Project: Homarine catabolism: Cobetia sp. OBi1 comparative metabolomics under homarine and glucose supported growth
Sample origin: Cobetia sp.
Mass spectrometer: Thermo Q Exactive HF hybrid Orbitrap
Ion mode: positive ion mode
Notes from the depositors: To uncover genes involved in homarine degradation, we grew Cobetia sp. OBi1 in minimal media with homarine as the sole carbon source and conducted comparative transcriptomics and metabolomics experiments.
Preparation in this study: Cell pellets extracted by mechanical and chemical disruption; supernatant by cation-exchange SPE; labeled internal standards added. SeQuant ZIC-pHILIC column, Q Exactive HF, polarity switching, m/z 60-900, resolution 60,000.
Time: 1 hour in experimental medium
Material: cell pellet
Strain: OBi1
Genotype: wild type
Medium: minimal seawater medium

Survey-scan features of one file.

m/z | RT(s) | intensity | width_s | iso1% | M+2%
201.973 | 1037 | 1.4e4 | 112 | - | -
174.113 | 1040 | 7.9e3 | 58 | - | -
219.048 | 1045 | 8.4e3 | 53 | - | -
664.231 | 1046 | 1.2e4 | 14 | - | -
72.045 | 1047 | 7.8e3 | 27 | - | -
422.869 | 1049 | 8.2e3 | 65 | - | -
335.978 | 1050 | 1.6e4 | 348 | - | -
137.980 | 1050 | 8.5e3 | 73 | - | -
257.933 | 1055 | 8.8e4 | 14 | - | -
284.870 | 1055 | 1.9e4 | 15 | - | -
80.948 | 1055 | 1.1e4 | 26 | - | -
134.097 | 1055 | 1.0e4 | 98 | - | -
262.888 | 1056 | 3.5e4 | 14 | - | -
274.959 | 1056 | 1.6e4 | 13 | - | -
279.915 | 1057 | 1.2e4 | 10 | - | -
141.114 | 1057 | 8.1e3 | 14 | - | -
259.951 | 1062 | 8.7e3 | 68 | - | -
317.078 | 1063 | 7.7e3 | 7 | - | -
222.950 | 1064 | 1.5e4 | 127 | - | -
79.990 | 1068 | 8.2e3 | 109 | - | -
274.936 | 1068 | 8.0e3 | 30 | - | -
207.018 | 1071 | 6.0e4 | 215 | - | -
346.982 | 1071 | 8.7e3 | 9 | - | -
252.046 | 1071 | 8.6e3 | 36 | - | -
193.002 | 1072 | 6.6e4 | 242 | - | -
210.930 | 1072 | 1.9e4 | 127 | - | -
183.010 | 1072 | 1.5e4 | 154 | - | -
392.288 | 1072 | 9.7e3 | 44 | - | -
186.953 | 1073 | 7.2e4 | 178 | - | -
200.968 | 1073 | 3.4e4 | 160 | - | -
196.013 | 1073 | 1.0e4 | 163 | - | -
149.117 | 1073 | 1.0e4 | 274 | - | -
220.133 | 1073 | 9.0e3 | 72 | - | -
122.060 | 1073 | 8.0e3 | 26 | - | -
178.986 | 1074 | 7.9e4 | 237 | - | -
181.015 | 1074 | 3.7e4 | 153 | - | -
214.984 | 1074 | 2.5e4 | 197 | - | -
202.964 | 1074 | 1.5e4 | 178 | - | -
198.008 | 1074 | 9.1e3 | 76 | - | -
216.979 | 1075 | 1.2e4 | 81 | - | -
226.904 | 1075 | 8.1e3 | 95 | - | -
159.076 | 1076 | 3.4e4 | 6 | - | -
180.982 | 1079 | 3.2e4 | 206 | - | -
151.097 | 1080 | 8.9e3 | 41 | - | -
209.075 | 1083 | 1.5e4 | 25 | - | -
251.135 | 1083 | 1.3e4 | 16 | - | -
194.997 | 1084 | 2.6e4 | 218 | - | -
141.983 | 1084 | 2.0e4 | 199 | - | -
209.013 | 1085 | 2.3e4 | 210 | - | -
249.067 | 1085 | 1.1e4 | 29 | - | -
84.081 | 1088 | 8.8e4 | 38 | 11 | -
191.077 | 1088 | 5.8e4 | 30 | - | -
139.988 | 1088 | 5.2e4 | 233 | - | -
169.095 | 1088 | 3.7e4 | 28 | - | -
231.069 | 1089 | 1.8e4 | 30 | - | -
153.090 | 1091 | 4.6e4 | 8 | - | -
181.997 | 1091 | 3.0e4 | 168 | - | -
80.948 | 1091 | 2.1e4 | 14 | - | -
158.986 | 1091 | 1.8e4 | 106 | - | -
183.993 | 1091 | 1.4e4 | 113 | - | -
224.908 | 1091 | 1.3e4 | 121 | - | -
191.103 | 1091 | 1.2e4 | 47 | - | -
418.893 | 1091 | 8.4e3 | 24 | - | -
196.108 | 1094 | 9.8e4 | 4 | - | -
156.991 | 1094 | 4.9e4 | 177 | - | -
147.076 | 1094 | 4.8e4 | 7 | - | -
141.074 | 1094 | 3.1e4 | 8 | - | -
198.017 | 1094 | 1.2e4 | 80 | - | -
166.966 | 1097 | 1.2e4 | 169 | - | -
126.055 | 1100 | 7.8e3 | 30 | - | -
212.074 | 1101 | 4.0e4 | 26 | - | -
85.051 | 1101 | 2.1e4 | 16 | - | -
144.081 | 1101 | 1.5e4 | 21 | - | -
120.081 | 1101 | 1.4e4 | 21 | - | -
73.085 | 1101 | 1.1e4 | 55 | - | -
137.057 | 1101 | 1.1e4 | 10 | - | -
99.067 | 1101 | 8.9e3 | 19 | - | -
148.112 | 1101 | 8.7e3 | 29 | - | -
108.045 | 1101 | 8.6e3 | 8 | - | -
276.921 | 1101 | 8.1e3 | 41 | - | -
79.990 | 1101 | 8.0e3 | 65 | - | -
96.064 | 1101 | 7.8e3 | 31 | - | -
96.056 | 1102 | 5.4e4 | 18 | - | -
120.056 | 1102 | 3.1e4 | 15 | - | -
107.061 | 1102 | 2.3e4 | 10 | - | -
106.065 | 1102 | 2.0e4 | 7 | - | -
97.051 | 1102 | 1.2e4 | 28 | - | -
169.002 | 1102 | 1.2e4 | 180 | - | -
158.096 | 1102 | 9.2e3 | 33 | - | -
219.048 | 1102 | 9.0e3 | 53 | - | -
121.051 | 1102 | 8.0e3 | 7 | - | -
159.076 | 1103 | 8.3e4 | 6 | - | -
134.096 | 1103 | 1.3e4 | 24 | - | -
98.080 | 1103 | 8.8e3 | 31 | - | -
108.056 | 1103 | 8.6e3 | 48 | - | -
167.068 | 1103 | 7.8e3 | 12 | - | -
188.948 | 1104 | 3.2e4 | 157 | - | -
114.055 | 1105 | 8.3e3 | 21 | - | -
82.066 | 1105 | 7.8e3 | 35 | - | -
210.029 | 1107 | 1.2e4 | 177 | - | -
72.045 | 1107 | 8.3e3 | 56 | - | -
252.916 | 1107 | 8.3e3 | 13 | - | -
122.060 | 1108 | 8.0e3 | 26 | - | -
216.095 | 1109 | 1.5e4 | 55 | - | -
145.097 | 1109 | 9.4e3 | 94 | - | -
126.103 | 1109 | 8.3e3 | 13 | - | -
164.971 | 1110 | 2.9e4 | 191 | - | -
294.952 | 1110 | 1.6e4 | 324 | - | -
259.951 | 1110 | 8.9e3 | 38 | - | -
167.013 | 1110 | 8.7e3 | 30 | - | -
397.974 | 1110 | 8.0e3 | 63 | - | -
230.916 | 1114 | 2.4e4 | 127 | - | -
422.869 | 1114 | 8.0e3 | 23 | - | -
208.935 | 1115 | 4.4e4 | 156 | - | -
250.942 | 1115 | 9.6e3 | 71 | - | -
279.159 | 1115 | 8.1e3 | 219 | - | -
290.975 | 1116 | 1.1e4 | 112 | - | -
117.139 | 1116 | 1.0e4 | 454 | - | -
232.912 | 1116 | 1.0e4 | 116 | - | -
136.950 | 1116 | 9.5e3 | 32 | - | -
96.958 | 1116 | 8.4e3 | 20 | - | -
139.050 | 1116 | 8.3e3 | 38 | - | -
317.078 | 1116 | 8.1e3 | 41 | - | -
129.957 | 1116 | 8.1e3 | 35 | - | -
478.865 | 1117 | 9.2e3 | 22 | - | -
224.100 | 1117 | 9.0e3 | 27 | - | -
139.087 | 1119 | 8.0e3 | 73 | - | -
396.395 | 1120 | 9.2e3 | 10 | - | -
96.064 | 1122 | 8.2e3 | 13 | - | -
382.877 | 1123 | 8.4e3 | 19 | - | -
123.081 | 1124 | 8.4e3 | 26 | - | -
246.243 | 1125 | 9.1e3 | 42 | - | -
224.946 | 1126 | 7.8e3 | 26 | - | -
137.980 | 1127 | 9.5e3 | 31 | - | -
236.899 | 1127 | 7.8e3 | 30 | - | -
167.068 | 1129 | 8.7e3 | 9 | - | -
237.081 | 1130 | 1.0e4 | 24 | - | -
145.097 | 1131 | 8.7e3 | 71 | - | -
140.986 | 1131 | 7.9e3 | 10 | - | -
191.164 | 1132 | 9.5e3 | 15 | - | -
197.101 | 1133 | 5.9e4 | 29 | - | -
249.961 | 1133 | 1.0e4 | 97 | - | -
139.087 | 1133 | 8.3e3 | 6 | - | -
174.113 | 1133 | 8.1e3 | 19 | - | -
82.027 | 1133 | 7.7e3 | 14 | - | -
238.115 | 1134 | 1.2e4 | 19 | - | -
71.050 | 1134 | 9.8e3 | 92 | - | -
438.842 | 1134 | 8.0e3 | 23 | - | -
245.065 | 1135 | 1.3e4 | 23 | - | -
287.082 | 1135 | 7.9e3 | 32 | - | -
324.077 | 1135 | 7.9e3 | 12 | - | -
148.060 | 1136 | 5.5e4 | 9 | - | -
80.948 | 1136 | 1.3e4 | 30 | - | -
147.076 | 1136 | 1.1e4 | 6 | - | -
60.067 | 1136 | 8.9e3 | 15 | - | -
140.107 | 1136 | 8.5e3 | 20 | - | -
184.130 | 1137 | 6.3e4 | 31 | - | -
130.098 | 1137 | 2.7e4 | 30 | - | -
158.093 | 1137 | 1.6e4 | 28 | - | -
61.061 | 1137 | 1.1e4 | 28 | - | -
229.091 | 1138 | 6.2e4 | 31 | - | -
138.105 | 1138 | 4.9e4 | 32 | - | -
176.116 | 1138 | 2.9e4 | 25 | - | -
219.083 | 1138 | 2.8e4 | 29 | - | -
269.084 | 1138 | 1.6e4 | 17 | - | -
167.104 | 1139 | 3.2e4 | 29 | - | -
75.076 | 1139 | 1.1e4 | 20 | - | -
99.067 | 1139 | 7.8e3 | 9 | - | -
122.085 | 1140 | 3.8e4 | 31 | - | -
223.083 | 1140 | 1.1e4 | 29 | - | -
248.123 | 1141 | 2.6e4 | 31 | - | -
187.131 | 1141 | 2.2e4 | 24 | - | -
229.117 | 1141 | 1.0e4 | 25 | - | -
396.395 | 1142 | 9.2e3 | 25 | - | -
82.066 | 1142 | 8.2e3 | 27 | - | -
180.894 | 1143 | 1.2e4 | 16 | - | -
186.133 | 1143 | 9.3e3 | 16 | - | -
536.165 | 1143 | 9.2e3 | 30 | - | -
98.080 | 1143 | 8.7e3 | 111 | - | -
151.097 | 1143 | 7.8e3 | 14 | - | -
130.050 | 1144 | 6.3e4 | 4 | - | -
153.090 | 1144 | 2.6e4 | 6 | - | -
223.945 | 1144 | 1.2e4 | 28 | - | -
152.082 | 1144 | 9.7e3 | 19 | - | -
227.001 | 1144 | 8.0e3 | 23 | - | -
192.062 | 1145 | 1.0e4 | 258 | - | -
134.096 | 1145 | 8.9e3 | 35 | - | -
187.978 | 1145 | 8.8e3 | 7 | - | -
96.064 | 1145 | 8.1e3 | 8 | - | -
247.089 | 1146 | 1.9e4 | 31 | - | -
429.016 | 1146 | 1.5e4 | 28 | - | -
85.040 | 1146 | 1.0e4 | 61 | - | -
148.112 | 1146 | 7.8e3 | 9 | - | -
370.963 | 1147 | 8.2e3 | 6 | - | -
114.559 | 1148 | 1.0e4 | 125 | - | -
122.060 | 1148 | 8.7e3 | 15 | - | -
158.922 | 1149 | 7.9e3 | 28 | - | -
179.064 | 1149 | 7.9e3 | 39 | - | -
252.940 | 1150 | 8.4e3 | 52 | - | -
234.134 | 1150 | 8.4e3 | 22 | - | -
